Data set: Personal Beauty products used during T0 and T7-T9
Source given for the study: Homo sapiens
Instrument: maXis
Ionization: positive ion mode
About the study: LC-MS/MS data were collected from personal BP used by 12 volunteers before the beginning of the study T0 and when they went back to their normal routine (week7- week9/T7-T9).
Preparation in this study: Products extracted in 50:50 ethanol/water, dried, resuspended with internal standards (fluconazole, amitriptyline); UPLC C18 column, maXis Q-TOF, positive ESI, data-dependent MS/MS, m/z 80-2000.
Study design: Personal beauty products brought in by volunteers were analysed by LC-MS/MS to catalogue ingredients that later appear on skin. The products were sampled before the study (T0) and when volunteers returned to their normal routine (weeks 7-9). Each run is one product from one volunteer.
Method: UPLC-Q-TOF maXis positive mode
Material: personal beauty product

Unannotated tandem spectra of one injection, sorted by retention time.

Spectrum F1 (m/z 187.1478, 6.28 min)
peaks = [(74.9172, 6), (84.9621, 6), (131.0846, 19), (150.9265, 4), (154.8372, 7), (157.0990, 4), (159.0060, 3), (160.0681, 4), (163.1108, 3), (169.0415, 3), (172.1237, 5), (178.0870, 1), (187.1471, 100)]

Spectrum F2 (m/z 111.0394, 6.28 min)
peaks = [(87.0028, 55), (88.0219, 100), (90.0063, 42), (94.0646, 34), (99.0080, 51)]

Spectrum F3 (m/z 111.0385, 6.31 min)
peaks = [(79.0172, 100), (97.0260, 87), (98.0214, 87), (99.0080, 73), (106.0362, 64), (109.0378, 85)]

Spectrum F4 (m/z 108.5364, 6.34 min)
peaks = [(87.0034, 100), (96.0105, 63), (97.0281, 62), (98.0156, 64), (99.0141, 42), (99.8923, 33)]

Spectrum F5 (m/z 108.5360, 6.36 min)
peaks = [(87.0047, 31), (96.0090, 37), (97.5144, 75), (98.5105, 100)]

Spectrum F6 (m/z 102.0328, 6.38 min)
peaks = [(79.0144, 49), (88.0211, 100), (97.0317, 38)]

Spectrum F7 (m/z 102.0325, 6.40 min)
peaks = [(79.0137, 42), (81.5179, 40), (88.0223, 100), (89.1314, 23), (90.5240, 59), (90.5427, 15), (91.4131, 8), (93.6563, 37), (99.5052, 49), (99.5318, 90), (99.7929, 12), (99.8366, 26)]

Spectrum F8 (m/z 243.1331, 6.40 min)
peaks = [(86.0375, 46), (97.0868, 49), (102.0637, 44), (129.0561, 58), (133.1051, 36), (135.0480, 49), (135.1137, 50), (156.0691, 30), (157.0267, 49), (159.1113, 36), (183.1687, 34), (209.1512, 100), (213.1442, 45), (227.1614, 47)]

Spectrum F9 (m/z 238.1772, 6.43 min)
peaks = [(91.0520, 76), (92.0567, 36), (106.0844, 33), (127.0045, 33), (133.1014, 100), (150.1336, 9), (196.9829, 30), (216.0535, 43), (231.9363, 32)]

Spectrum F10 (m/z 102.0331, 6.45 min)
peaks = [(79.0190, 97), (88.0227, 100), (88.0401, 15), (97.0270, 21)]

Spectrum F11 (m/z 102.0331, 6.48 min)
peaks = [(79.0165, 36), (88.0225, 100), (90.0686, 4), (91.0296, 26), (97.0285, 44), (100.0354, 18)]

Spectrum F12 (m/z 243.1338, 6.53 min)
peaks = [(89.0564, 44), (94.0705, 35), (103.0725, 33), (117.0733, 31), (131.1081, 31), (165.0513, 41), (183.1835, 67), (201.1853, 100), (202.2438, 35), (207.0042, 37), (209.1576, 32), (227.1722, 54), (228.1735, 30), (243.1369, 78)]

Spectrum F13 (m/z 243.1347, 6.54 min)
peaks = [(101.0620, 40), (114.9598, 42), (135.1127, 100), (137.0631, 48), (153.1277, 39), (160.9926, 19), (173.1370, 45), (213.1501, 40), (219.1946, 22), (225.1804, 47), (226.1839, 36), (227.1686, 43), (232.9519, 58)]

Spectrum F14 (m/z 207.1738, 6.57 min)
peaks = [(95.0487, 49), (130.9693, 29), (140.1079, 34), (151.1111, 59), (157.0318, 30), (169.9526, 17), (179.1526, 47), (191.1481, 50), (207.1714, 100)]

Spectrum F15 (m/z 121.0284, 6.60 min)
peaks = [(84.9592, 100), (88.0238, 47), (93.1012, 27), (102.9676, 37), (102.9878, 69), (104.0051, 37), (116.0003, 46), (121.0254, 76)]

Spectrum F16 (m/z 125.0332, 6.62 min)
peaks = [(85.9417, 65), (114.0218, 100)]

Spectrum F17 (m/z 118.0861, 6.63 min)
peaks = [(114.8704, 13), (118.0859, 100)]

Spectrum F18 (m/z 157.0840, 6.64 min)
peaks = [(117.9980, 50), (127.2064, 4), (157.0828, 100)]

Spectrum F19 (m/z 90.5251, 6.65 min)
peaks = [(79.0181, 36), (87.0027, 29), (87.8951, 37), (88.0230, 100)]

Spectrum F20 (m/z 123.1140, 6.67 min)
peaks = [(95.0854, 100), (97.9171, 46), (123.1163, 84)]

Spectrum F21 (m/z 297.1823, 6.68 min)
peaks = [(114.0876, 23), (141.0932, 18), (156.1461, 22), (212.9354, 16), (232.9246, 21), (239.2413, 19), (257.2553, 21), (273.1101, 16), (273.8795, 25), (275.1674, 26), (293.1237, 18), (293.7231, 25), (295.2139, 22), (297.1830, 100)]

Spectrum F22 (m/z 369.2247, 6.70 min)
peaks = [(169.0804, 10), (223.1341, 22), (224.1321, 12), (250.9681, 12), (259.0378, 12), (262.0927, 14), (275.1609, 13), (295.1891, 19), (296.1894, 10), (303.8567, 11), (315.3719, 11), (327.1012, 10), (344.1851, 10), (369.2237, 100)]

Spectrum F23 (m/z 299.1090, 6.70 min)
peaks = [(117.0691, 48), (186.9686, 61), (198.8570, 45), (205.0126, 67), (224.9955, 50), (230.8389, 45), (233.0613, 39), (257.2423, 47), (258.2704, 45), (265.1819, 39), (275.2532, 39), (278.0042, 47), (297.2401, 56), (299.1067, 100)]

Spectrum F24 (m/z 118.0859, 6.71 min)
peaks = [(82.0141, 18), (100.0275, 12), (118.0845, 100)]

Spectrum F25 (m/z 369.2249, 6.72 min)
peaks = [(102.0598, 16), (157.0891, 13), (228.0354, 10), (263.0075, 11), (295.1858, 71), (295.2379, 22), (296.1939, 10), (299.1139, 11), (311.0338, 12), (311.1916, 9), (330.1500, 11), (359.2391, 10), (367.2792, 10), (369.2220, 100)]

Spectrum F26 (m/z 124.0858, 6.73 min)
peaks = [(82.0231, 64), (88.0219, 68), (91.0258, 100), (100.0294, 97), (107.0623, 37), (110.0533, 20), (124.0846, 47)]

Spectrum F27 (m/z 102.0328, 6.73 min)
peaks = [(78.9201, 7), (79.0150, 32), (88.0246, 100), (88.1096, 20), (91.0277, 34), (97.0285, 86), (100.0294, 7)]

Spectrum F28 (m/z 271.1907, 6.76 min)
peaks = [(77.9482, 3), (99.0437, 100), (104.0071, 34), (171.0065, 24), (229.2168, 19), (241.3061, 9), (244.1743, 6), (248.0102, 29), (251.9486, 30), (252.9846, 30), (255.1688, 24), (271.1930, 53)]

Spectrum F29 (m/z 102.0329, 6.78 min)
peaks = [(79.0473, 75), (90.5250, 100), (99.5310, 84), (100.0334, 94)]

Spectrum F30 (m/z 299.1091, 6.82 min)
peaks = [(132.9792, 43), (163.1490, 33), (198.0478, 37), (211.0599, 39), (221.0235, 39), (226.9561, 36), (257.0706, 67), (257.1472, 40), (257.2492, 51), (265.1399, 45), (275.1709, 66), (278.0176, 41), (282.2534, 41), (299.1094, 100)]

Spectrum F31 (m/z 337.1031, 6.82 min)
peaks = [(103.0423, 30), (125.0320, 60), (151.1196, 45), (181.9683, 34), (191.1812, 24), (203.1638, 46), (276.1578, 29), (295.1595, 32), (296.2364, 45), (298.2208, 14), (306.8444, 42), (313.2010, 32), (337.1062, 100)]

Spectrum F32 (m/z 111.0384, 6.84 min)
peaks = [(74.9293, 47), (79.0209, 90), (87.0022, 100), (88.0239, 80), (92.9498, 84), (96.0093, 83), (97.0282, 74), (98.0196, 73), (98.8856, 24), (98.9469, 43), (99.0121, 72), (106.0179, 76), (108.0149, 90), (111.0378, 76)]

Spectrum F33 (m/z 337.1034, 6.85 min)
peaks = [(133.0847, 33), (148.9888, 32), (182.0943, 46), (194.9795, 41), (211.0426, 35), (218.0543, 31), (224.1704, 25), (230.9055, 38), (246.9970, 33), (253.9374, 35), (298.1556, 37), (299.1038, 27), (321.3062, 25), (337.1003, 100)]

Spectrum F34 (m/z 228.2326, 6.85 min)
peaks = [(85.1004, 74), (90.9747, 35), (111.0777, 38), (113.1341, 38), (131.9701, 39), (135.1140, 32), (139.0699, 46), (149.1345, 50), (151.0390, 38), (151.1134, 54), (159.1194, 38), (209.1531, 100), (220.8728, 49), (228.2354, 58)]

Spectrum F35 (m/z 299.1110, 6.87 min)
peaks = [(216.8495, 24), (219.8989, 51), (244.2428, 6), (247.1470, 29), (253.1493, 35), (257.0452, 20), (257.2492, 45), (264.9264, 100), (275.1479, 54), (277.1532, 50), (282.2802, 40), (297.2468, 51)]

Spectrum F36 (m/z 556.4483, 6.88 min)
peaks = [(125.1320, 41), (177.1095, 78), (195.2127, 51), (268.1623, 37), (326.7743, 39), (372.9591, 39), (442.6535, 40), (459.2822, 39), (466.0856, 47), (510.3520, 40), (539.4089, 91), (542.3605, 50), (549.3893, 48), (556.4418, 100)]

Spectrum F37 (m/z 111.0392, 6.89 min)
peaks = [(88.0257, 100), (100.0196, 100), (105.0152, 85), (107.0233, 92)]

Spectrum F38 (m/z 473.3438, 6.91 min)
peaks = [(89.0603, 15), (114.0920, 10), (208.9799, 11), (219.0213, 14), (249.1357, 10), (321.1282, 9), (371.1685, 8), (372.9209, 11), (384.1022, 9), (390.8329, 11), (432.7880, 9), (447.2076, 9), (463.1761, 13), (473.3457, 100)]

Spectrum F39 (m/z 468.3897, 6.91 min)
peaks = [(133.0838, 64), (177.1150, 36), (213.2201, 28), (228.8350, 30), (258.2483, 25), (283.1648, 27), (313.1977, 39), (331.9662, 45), (399.9406, 29), (414.3043, 31), (421.0772, 33), (451.3687, 32), (466.5193, 35), (468.3837, 100)]

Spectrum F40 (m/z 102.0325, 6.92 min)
peaks = [(79.0161, 96), (88.0246, 66), (89.0997, 38), (92.0397, 17), (97.0263, 100)]

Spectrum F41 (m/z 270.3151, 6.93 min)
peaks = [(85.0980, 11), (107.9633, 9), (141.9568, 9), (151.1198, 8), (167.1474, 14), (176.9696, 12), (211.1988, 12), (213.0229, 10), (215.9957, 12), (231.1233, 15), (235.1026, 11), (251.1008, 12), (254.0391, 10), (270.3180, 100)]

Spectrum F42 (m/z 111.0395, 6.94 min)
peaks = [(83.9374, 47), (88.0233, 88), (96.0146, 36), (98.0197, 40), (98.9707, 46), (99.0114, 100), (101.0223, 28)]

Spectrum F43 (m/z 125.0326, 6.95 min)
peaks = [(124.0382, 25), (124.0859, 100), (124.9676, 25), (125.0337, 23), (125.0828, 30), (125.0903, 24), (125.0995, 34), (125.1388, 20)]

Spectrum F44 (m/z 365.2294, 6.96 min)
peaks = [(89.0565, 9), (140.9989, 7), (227.8735, 9), (254.7840, 7), (265.1399, 7), (276.1512, 10), (315.2485, 10), (319.9712, 7), (330.1683, 10), (338.8509, 14), (355.7662, 11), (355.8749, 7), (363.3051, 8), (365.2312, 100)]

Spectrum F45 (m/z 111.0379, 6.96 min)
peaks = [(77.9939, 73), (87.0066, 82), (96.0067, 71), (97.0105, 69), (97.0281, 100), (97.9114, 48), (98.0058, 36), (99.0101, 43), (108.0210, 95)]

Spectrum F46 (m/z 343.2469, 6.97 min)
peaks = [(85.0269, 34), (113.0961, 19), (127.0735, 43), (131.0855, 18), (131.1128, 17), (141.0532, 16), (172.9567, 17), (199.1713, 100), (200.1708, 19), (204.8448, 18), (213.1509, 22), (217.1862, 22), (262.9078, 16), (320.2095, 21)]

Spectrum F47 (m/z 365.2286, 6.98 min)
peaks = [(135.0435, 7), (176.1189, 6), (218.9594, 8), (245.0699, 7), (273.0053, 7), (304.1897, 7), (307.1388, 6), (310.9779, 7), (315.2282, 13), (316.2411, 8), (319.1538, 6), (337.1586, 7), (363.1498, 6), (365.2284, 100)]

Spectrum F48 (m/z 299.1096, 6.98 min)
peaks = [(103.0726, 18), (126.1347, 24), (134.9766, 34), (167.1395, 27), (171.1106, 22), (189.1268, 28), (212.8573, 25), (239.2324, 14), (275.8804, 14), (276.2669, 17), (277.0969, 19), (280.9723, 20), (297.2363, 17), (299.1136, 100)]

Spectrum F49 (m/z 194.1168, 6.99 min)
peaks = [(97.1006, 23), (125.0297, 59), (128.9863, 92), (138.1337, 82), (147.9545, 94), (158.9986, 30), (160.0759, 100), (171.9438, 73), (185.0572, 76), (190.0038, 66)]

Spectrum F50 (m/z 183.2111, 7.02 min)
peaks = [(95.0895, 68), (97.9685, 57), (100.9583, 68), (124.0359, 46), (141.9596, 100), (143.9533, 52), (153.1279, 39), (155.8261, 76), (156.1339, 54), (159.9707, 52), (161.9697, 50), (167.1448, 36), (177.9733, 38), (180.0053, 43)]

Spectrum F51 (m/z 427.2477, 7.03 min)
peaks = [(131.0696, 22), (134.9812, 26), (135.0434, 26), (147.0790, 100), (147.1141, 23), (160.0507, 27), (165.0915, 23), (175.1520, 22), (189.0885, 82), (190.0915, 32), (203.1440, 21), (207.1045, 22), (410.2458, 26), (427.2462, 24)]

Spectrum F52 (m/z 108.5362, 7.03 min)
peaks = [(90.9500, 53), (96.0223, 58), (97.5124, 44), (98.5132, 100), (106.5241, 47)]

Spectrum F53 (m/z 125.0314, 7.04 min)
peaks = [(124.0845, 100), (124.1355, 13), (125.0303, 35), (125.0942, 37)]

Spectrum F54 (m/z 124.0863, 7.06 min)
peaks = [(87.9437, 54), (91.0282, 57), (113.1046, 5), (124.0871, 100)]

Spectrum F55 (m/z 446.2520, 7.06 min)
peaks = [(135.0461, 100), (136.0458, 50), (140.0751, 55), (147.1180, 57), (161.0559, 42), (176.0768, 49), (214.1384, 44), (242.9180, 40), (248.9662, 54), (319.0936, 57), (360.8314, 52), (377.7969, 61), (444.2905, 65), (446.2569, 48)]

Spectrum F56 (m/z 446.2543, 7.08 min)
peaks = [(134.9005, 20), (135.0432, 41), (140.0682, 25), (147.1167, 100), (149.9709, 24), (175.0759, 25), (187.9897, 24), (191.0632, 20), (192.0794, 25), (207.0599, 22), (257.1219, 18), (345.2155, 24), (421.3509, 22), (440.8280, 24)]

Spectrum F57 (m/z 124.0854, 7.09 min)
peaks = [(79.0174, 26), (83.0274, 22), (100.0317, 28), (113.0476, 23), (124.0864, 100)]

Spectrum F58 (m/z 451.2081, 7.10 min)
peaks = [(95.0091, 100), (141.0155, 27), (201.0471, 30), (213.1226, 69), (214.1302, 37), (247.0565, 38), (257.1473, 30), (260.1303, 45), (313.1133, 31), (395.1484, 39), (405.1617, 37), (412.0293, 38), (442.3066, 27), (451.2105, 34)]

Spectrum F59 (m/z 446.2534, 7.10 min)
peaks = [(107.0439, 19), (135.0434, 100), (151.0367, 18), (179.0783, 28), (190.0834, 18), (192.0840, 17), (207.0646, 21), (212.9126, 31), (235.0202, 17), (259.0893, 16), (345.1821, 23), (372.1535, 20), (419.9481, 18), (421.9385, 17)]

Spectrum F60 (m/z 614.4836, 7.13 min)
peaks = [(133.0846, 40), (136.0782, 26), (144.0701, 28), (170.8948, 25), (267.0564, 28), (295.0501, 25), (320.7397, 38), (345.7656, 37), (398.2206, 24), (416.2572, 24), (479.0761, 26), (509.6559, 22), (532.8845, 22), (614.4810, 100)]
